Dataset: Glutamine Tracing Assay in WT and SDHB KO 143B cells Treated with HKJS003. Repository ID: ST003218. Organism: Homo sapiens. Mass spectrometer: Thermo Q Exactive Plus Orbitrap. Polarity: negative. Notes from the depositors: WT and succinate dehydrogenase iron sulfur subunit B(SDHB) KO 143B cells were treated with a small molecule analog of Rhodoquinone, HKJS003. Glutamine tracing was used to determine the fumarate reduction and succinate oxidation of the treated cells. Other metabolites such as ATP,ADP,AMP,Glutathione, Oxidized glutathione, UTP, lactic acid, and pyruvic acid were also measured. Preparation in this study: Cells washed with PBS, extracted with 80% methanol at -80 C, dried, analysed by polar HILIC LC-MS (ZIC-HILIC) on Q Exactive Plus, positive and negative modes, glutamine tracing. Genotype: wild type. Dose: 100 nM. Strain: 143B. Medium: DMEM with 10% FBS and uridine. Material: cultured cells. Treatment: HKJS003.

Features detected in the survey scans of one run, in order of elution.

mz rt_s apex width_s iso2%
257.116 519 9.0e4 4 -
335.076 519 8.1e4 9 -
276.102 519 7.3e4 6 -
231.100 519 7.0e4 3 -
226.109 519 6.1e4 3 -
224.094 519 1.1e5 6 -
253.085 519 8.6e4 10 -
78.958 521 3.8e5 6 -
108.038 521 2.8e5 20 -
178.062 521 2.2e5 10 -
158.035 521 1.7e5 14 -
343.083 521 1.6e5 7 -
218.104 521 1.5e5 11 -
155.107 521 1.3e5 7 -
239.105 521 1.3e5 8 -
226.073 521 1.2e5 10 -
122.024 521 1.2e5 21 -
230.105 521 1.1e5 14 -
309.132 521 1.1e5 10 -
368.011 521 1.0e5 6 -
258.100 521 9.7e4 4 -
244.084 521 8.9e4 7 -
338.067 521 8.7e4 10 -
222.078 521 8.1e4 4 -
240.089 521 7.9e4 6 -
246.100 521 7.8e4 6 -
270.111 521 7.6e4 3 -
321.082 521 7.4e4 3 -
341.088 521 7.3e4 3 -
244.120 521 7.2e4 4 -
269.116 521 6.6e4 8 -
294.112 521 6.2e4 6 -
231.089 521 5.9e4 6 -
521.133 521 2.5e5 6 -
527.147 521 2.2e5 7 -
173.044 522 5.2e5 13 -
526.150 522 2.5e5 8 -
72.008 522 1.9e5 24 -
155.044 522 1.5e5 7 -
307.115 522 1.1e5 8 -
324.112 522 8.7e4 4 -
275.099 522 7.0e4 4 -
388.101 522 6.6e4 10 -
225.990 522 6.0e4 6 -
359.053 522 9.1e4 8 -
326.099 522 6.2e4 7 -
137.035 523 4.3e5 21 -
131.047 523 4.1e5 13 -
75.020 523 3.4e5 16 -
135.067 523 3.1e5 14 -
321.095 523 3.0e5 7 -
110.024 523 3.0e5 13 -
120.019 523 2.5e5 21 -
183.067 523 2.4e5 13 -
320.098 523 2.1e5 11 -
360.050 523 1.9e5 6 -
110.984 523 1.7e5 10 -
89.042 523 1.5e5 10 -
169.051 523 1.4e5 8 -
361.047 523 1.3e5 7 -
322.092 523 9.5e4 10 -
279.233 523 8.2e4 3 -
229.073 523 6.6e4 3 -
249.089 523 6.4e4 3 -
239.069 523 6.3e4 3 -
374.105 523 6.2e4 4 -
320.085 523 6.1e4 4 -
231.100 523 6.1e4 3 -
341.196 523 6.0e4 10 -
224.993 523 6.0e4 6 -
326.112 524 4.8e5 10 -
250.988 524 8.2e4 13 -
355.033 524 6.2e4 6 -
325.115 525 3.8e5 10 -
196.062 525 2.1e5 28 -
327.109 525 1.5e5 8 -
185.046 525 1.4e5 7 -
117.029 525 1.3e5 11 -
97.110 525 1.3e5 14 -
187.983 525 1.3e5 7 -
144.066 525 8.7e4 6 -
251.105 525 8.7e4 14 -
494.160 525 8.5e4 11 -
273.111 525 7.0e4 4 -
304.130 525 6.9e4 4 -
493.179 525 6.8e4 8 -
270.111 525 6.6e4 4 -
245.104 525 6.4e4 6 -
253.121 525 6.3e4 4 -
389.098 525 5.9e4 6 -
468.130 525 7.7e4 10 -
151.002 526 3.0e5 6 -
156.029 526 2.6e5 13 -
115.015 526 1.5e5 6 -
151.039 526 1.5e5 8 -
397.115 526 1.5e5 7 -
155.107 526 9.9e4 43 -
226.988 526 5.9e4 4 -
281.116 526 5.9e4 7 -
131.083 528 4.2e5 120 -
116.024 528 3.4e5 13 -
135.055 528 2.7e5 13 -
329.112 528 2.2e5 8 -
228.089 528 2.0e5 3 -
237.089 528 1.7e5 4 -
126.055 528 1.6e5 8 -
253.084 528 1.5e5 4 -
168.027 528 1.3e5 14 -
165.040 528 1.2e5 18 -
240.089 528 1.1e5 4 -
257.116 528 9.3e4 6 -
241.181 528 7.8e4 7 -
268.095 528 7.8e4 3 -
238.073 528 7.2e4 4 -
239.069 528 6.7e4 4 -
238.085 528 6.7e4 4 -
221.067 528 6.3e4 7 -
241.121 528 6.2e4 4 -
482.180 528 5.9e4 4 -
280.095 528 5.8e4 3 -
335.126 528 5.1e5 8 -
191.019 529 1.6e5 41 -
330.109 529 1.3e5 6 -
117.074 529 1.1e5 24 -
182.963 529 9.8e4 56 -
101.018 529 7.9e4 14 -
155.070 529 6.9e4 6 -
227.129 529 5.8e4 4 -
154.027 530 3.5e5 11 -
220.032 530 1.8e5 11 -
242.080 530 1.1e5 11 -
356.111 530 7.7e4 8 -
159.102 530 7.4e4 50 -
229.067 531 3.2e5 13 -
218.035 532 3.9e5 13 -
142.050 532 2.3e5 16 -
343.091 532 2.3e5 12 -
200.094 532 2.0e5 9 -
119.060 532 2.0e5 21 -
156.056 532 1.7e5 9 -
127.050 532 1.4e5 21 -
226.073 532 1.4e5 4 -
218.104 532 9.5e4 13 -
141.030 532 7.4e4 23 -
245.055 532 7.2e4 4 -
173.118 532 6.9e4 14 -
282.111 532 6.3e4 8 -
335.139 532 5.9e4 14 -
238.109 532 5.7e4 4 -
243.075 532 1.0e5 13 -
172.062 533 5.1e5 7 -
187.062 533 5.0e5 9 -
90.046 533 4.8e5 10 -
189.078 533 4.4e5 33 -
177.077 533 4.0e5 20 -
173.082 533 3.6e5 16 -
174.088 533 3.6e5 13 -
210.078 533 3.5e5 9 -
144.056 533 3.3e5 34 -
173.046 533 3.2e5 17 -
146.071 533 3.2e5 20 -
158.046 533 3.1e5 6 -
216.089 533 3.1e5 11 -
94.003 533 3.0e5 4 -
138.066 533 2.9e5 6 -
427.126 533 2.9e5 10 -
213.089 533 2.7e5 10 -
214.073 533 2.7e5 10 -
123.019 533 2.6e5 6 -
201.078 533 2.6e5 9 -
225.089 533 2.6e5 4 -
191.057 533 2.2e5 9 -
161.082 533 2.1e5 9 -
166.061 533 2.1e5 9 -
212.094 533 2.1e5 16 -
174.066 533 1.9e5 6 -
183.067 533 1.9e5 16 -
108.056 533 1.9e5 10 -
178.061 533 1.9e5 7 -
204.089 533 1.9e5 7 -
159.030 533 1.8e5 6 -
205.073 533 1.8e5 9 -
89.013 533 1.7e5 16 -
155.035 533 1.7e5 4 -
96.055 533 1.7e5 17 -
199.062 533 1.7e5 4 -
211.073 533 1.7e5 9 -
200.057 533 1.7e5 9 -
170.046 533 1.6e5 6 -
174.078 533 1.6e5 17 -
191.093 533 1.6e5 6 -
164.082 533 1.6e5 17 -
203.093 533 1.6e5 17 -
199.073 533 1.5e5 6 -
165.077 533 1.4e5 10 -
162.078 533 1.4e5 16 -
140.046 533 1.4e5 20 -
226.048 533 1.3e5 11 -
213.078 533 1.3e5 17 -
232.084 533 1.2e5 6 -
230.068 533 1.2e5 11 -
203.057 533 1.2e5 10 -
98.973 533 1.1e5 14 -
267.100 533 1.0e5 4 -
365.125 533 1.0e5 10 -
188.094 533 1.0e5 9 -
218.068 533 9.7e4 7 -
252.100 533 9.7e4 4 -
223.074 533 9.7e4 10 -
172.051 533 9.3e4 10 -
117.068 533 9.2e4 46 -
123.992 533 8.9e4 9 -
103.998 533 8.8e4 16 -
246.100 533 8.7e4 8 -
162.030 533 8.6e4 16 -
222.078 533 8.6e4 3 -
226.109 533 8.1e4 4 -
79.029 533 7.9e4 7 -
264.101 533 7.4e4 4 -
165.018 533 7.2e4 7 -
220.084 533 6.1e4 3 -
266.116 533 5.7e4 10 -
301.046 534 8.9e4 14 -
548.192 535 3.4e5 10 3
115.003 535 3.1e5 21 -
300.049 535 2.9e5 15 -
91.043 535 2.4e5 13 -
169.046 535 2.1e5 14 -
119.016 535 1.8e5 14 -
118.013 535 1.8e5 14 -
96.971 535 1.0e5 7 -
411.131 535 9.9e4 10 -
115.016 536 1.0e5 7 -
180.066 536 8.3e4 26 -
306.053 536 7.2e4 11 -
449.108 536 6.5e4 14 -
445.092 536 6.5e4 10 -
217.083 539 1.3e5 13 -
272.054 539 9.2e4 11 -
172.142 539 9.1e4 40 -
247.094 539 8.4e4 7 -
354.073 539 8.2e4 10 -
190.017 540 3.5e5 16 -
233.078 540 8.9e4 6 -
195.033 540 6.2e4 9 -
144.066 540 5.9e4 19 -
269.089 540 5.9e4 7 -
175.024 542 5.1e5 11 -
80.964 542 4.8e5 6 -
256.020 542 1.1e5 6 -
98.035 542 8.1e4 11 -
429.013 542 7.7e4 13 -
333.998 542 5.9e4 6 -
259.023 542 1.5e5 9 -
107.052 543 4.1e5 16 -
149.034 543 8.5e4 16 -
251.004 543 7.8e4 7 -
428.016 543 7.4e4 13 -
427.020 544 1.1e5 13 -
103.021 545 1.5e5 11 -
393.095 545 1.4e5 11 -
789.141 545 1.2e5 14 -
576.161 545 7.8e4 10 -
136.039 545 7.4e4 16 -
303.053 545 7.2e4 17 -
116.079 545 6.2e4 13 -
604.132 545 6.1e4 10 -
192.017 546 3.5e5 10 -
103.039 546 3.3e5 19 -
89.042 546 3.2e5 14 -
154.050 546 2.3e5 16 -
152.039 546 1.5e5 11 -
89.013 546 1.3e5 6 -
99.008 546 1.1e5 23 -
170.996 546 7.1e4 9 -
304.538 546 6.8e4 11 -
143.035 546 6.6e4 6 -
188.093 546 6.1e4 6 -
607.115 546 1.1e5 13 -
76.038 548 4.0e5 11 -
323.029 548 3.2e5 11 -
120.028 548 1.8e5 10 -
421.065 548 1.4e5 7 -
202.945 548 9.7e4 13 -
264.946 548 9.2e4 13 -
251.972 548 6.4e4 13 -
101.018 548 6.4e4 10 -
246.955 548 6.0e4 7 -
314.042 548 1.8e5 10 -
232.010 548 1.5e5 9 -
494.047 548 9.5e4 9 -
380.027 548 8.7e4 9 -
304.036 549 3.3e5 12 -
322.045 549 2.1e5 10 -
158.925 549 9.0e4 10 -
755.076 549 8.0e4 10 -
493.027 549 6.0e4 10 -
273.038 549 1.4e5 17 -
317.028 549 1.3e5 9 -
607.023 549 1.2e5 13 -
607.033 549 9.6e4 11 -
402.995 550 1.6e5 7 -
145.086 550 8.7e4 49 -
706.001 550 7.5e4 9 -
606.035 551 1.5e5 13 -
606.010 551 7.6e4 14 -
481.167 552 3.6e5 9 -
614.138 552 3.6e5 11 12
495.183 552 3.1e5 10 -
628.058 552 2.9e5 16 -
509.199 552 1.9e5 9 -
613.140 552 1.5e5 11 -
169.993 552 1.3e5 14 -
467.151 552 1.3e5 9 -
360.016 552 9.0e4 11 -
631.060 552 5.8e4 16 -
684.052 552 9.9e4 13 -
563.069 552 5.9e4 14 -
203.068 553 1.9e5 23 -
357.000 553 1.3e5 7 -
97.028 553 6.9e4 17 -
629.056 554 1.6e5 14 -
508.988 554 8.3e4 6 -
248.957 554 8.1e4 11 -
398.956 555 4.9e5 7 -
266.922 555 1.6e5 7 -
380.945 555 1.3e5 7 -
196.894 555 6.9e4 7 -
286.927 555 6.8e4 9 -
180.899 555 6.3e4 7 -
270.915 555 6.3e4 10 -
228.957 555 5.7e4 10 -
269.916 556 2.4e5 10 -
258.039 556 2.0e5 13 -
346.894 556 1.5e5 9 -
178.884 556 1.0e5 10 -
174.946 556 8.7e4 12 -
200.173 556 6.8e4 10 -
143.035 556 6.2e4 7 -
190.972 556 6.2e4 12 -
399.010 556 3.9e5 5 -
320.029 558 3.5e5 6 -
328.938 558 2.8e5 7 -
246.968 558 2.7e5 10 -
173.008 558 1.8e5 12 -
259.064 558 1.1e5 9 -
315.013 558 9.0e4 6 -
111.008 558 8.4e4 22 -
476.075 558 8.3e4 6 -
481.092 558 1.2e5 6 -
450.140 559 8.2e4 6 -
324.946 559 7.1e4 8 -
482.089 559 6.9e4 6 -
105.033 559 5.7e4 6 -
249.956 559 3.4e5 9 -
445.124 559 1.6e5 6 -
286.132 559 1.2e5 12 -
93.033 561 4.5e5 35 -
204.963 561 2.0e5 12 -
239.017 561 1.8e5 12 -
152.034 561 1.8e5 13 -
115.920 561 1.2e5 10 -
89.013 561 9.0e4 17 -
176.082 561 7.8e4 13 -
244.939 561 7.8e4 10 -
287.129 561 7.5e4 24 -
158.035 561 7.4e4 22 -
83.013 561 7.1e4 20 -
130.094 561 6.8e4 40 -
171.040 561 6.6e4 14 -
120.011 561 6.3e4 6 -
349.993 561 6.2e4 10 -
172.012 562 1.9e5 10 -
375.050 562 8.2e4 9 -
371.898 562 8.1e4 9 -
138.979 562 7.3e4 13 -
231.027 562 6.6e4 12 -
233.078 562 2.0e5 12 -
278.135 562 6.9e4 11 -
370.899 562 6.7e4 10 -
134.894 563 3.0e5 25 -
297.107 563 2.4e5 8 -
232.953 563 2.0e5 10 -
257.115 563 2.0e5 9 -
281.139 563 1.1e5 10 -
136.891 563 1.0e5 23 -
306.990 563 1.0e5 14 -
373.899 563 1.0e5 10 -
238.095 563 7.9e4 10 -
367.900 563 5.7e4 10 -
137.026 565 3.9e5 6 -
229.083 565 1.6e5 10 -
164.046 565 1.5e5 20 -
302.124 565 1.1e5 9 -
262.131 565 9.5e4 10 -
193.073 565 9.3e4 22 -
94.992 565 7.8e4 40 -
141.030 565 7.7e4 10 -
237.871 565 7.6e4 10 -
180.077 565 6.7e4 10 -
